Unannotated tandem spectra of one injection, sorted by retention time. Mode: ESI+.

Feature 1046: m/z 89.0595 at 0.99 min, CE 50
peak_list = {45.033: 100}

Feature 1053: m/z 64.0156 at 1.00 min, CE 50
peak_list = {55.291: 100, 57.935: 97}

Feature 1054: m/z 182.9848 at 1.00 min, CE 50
peak_list = {66.915: 48, 94.065: 53, 97.968: 55, 151.058: 100}

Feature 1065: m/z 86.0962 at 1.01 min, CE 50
peak_list = {64.948: 18, 86.096: 100}

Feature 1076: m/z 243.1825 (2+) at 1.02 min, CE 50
peak_list = {61.699: 28, 62.060: 31, 66.406: 23, 76.796: 23, 81.070: 27, 89.341: 25, 102.091: 100, 123.117: 42, 134.512: 25, 202.738: 26, 228.424: 24}

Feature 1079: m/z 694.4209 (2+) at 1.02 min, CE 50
peak_list = {173.024: 80, 228.424: 95, 273.025: 88, 396.733: 100, 437.451: 80, 467.925: 95, 521.430: 93, 734.480: 88, 1112.150: 84}

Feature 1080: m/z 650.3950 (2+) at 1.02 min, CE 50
peak_list = {147.135: 23, 163.257: 22, 184.074: 100, 250.925: 24, 368.567: 22, 461.586: 24, 476.545: 26, 479.535: 24}

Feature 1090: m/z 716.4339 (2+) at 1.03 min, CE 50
peak_list = {153.581: 80, 159.683: 93, 162.387: 81, 238.035: 94, 241.622: 81, 242.421: 82, 331.131: 89, 409.803: 80, 551.061: 87, 631.081: 79, 701.728: 100, 774.431: 85, 975.993: 84, 1298.044: 81}

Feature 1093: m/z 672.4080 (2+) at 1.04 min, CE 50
peak_list = {143.030: 100, 150.920: 81, 155.667: 90, 191.870: 95, 245.096: 91, 389.586: 84, 497.340: 80, 562.304: 85, 680.666: 81, 765.710: 86, 868.958: 89, 1029.462: 80, 1146.842: 93, 1255.088: 86}

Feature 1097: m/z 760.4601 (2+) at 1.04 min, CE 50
peak_list = {184.073: 100, 256.005: 37, 333.121: 42, 494.235: 39, 795.770: 48}

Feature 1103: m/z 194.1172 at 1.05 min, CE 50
peak_list = {58.065: 25, 107.049: 17, 135.044: 100, 194.118: 58}

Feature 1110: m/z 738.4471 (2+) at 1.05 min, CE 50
peak_list = {267.194: 76, 420.373: 91, 462.651: 76, 631.381: 92, 736.845: 90, 953.995: 100}

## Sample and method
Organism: Homo sapiens (uninfected)
Instrument: Thermo Orbitrap Exploris 240
Time: 8 h
Health: uninfected
Material: red blood cells
Treatment: vehicle (DMSO)
Sample: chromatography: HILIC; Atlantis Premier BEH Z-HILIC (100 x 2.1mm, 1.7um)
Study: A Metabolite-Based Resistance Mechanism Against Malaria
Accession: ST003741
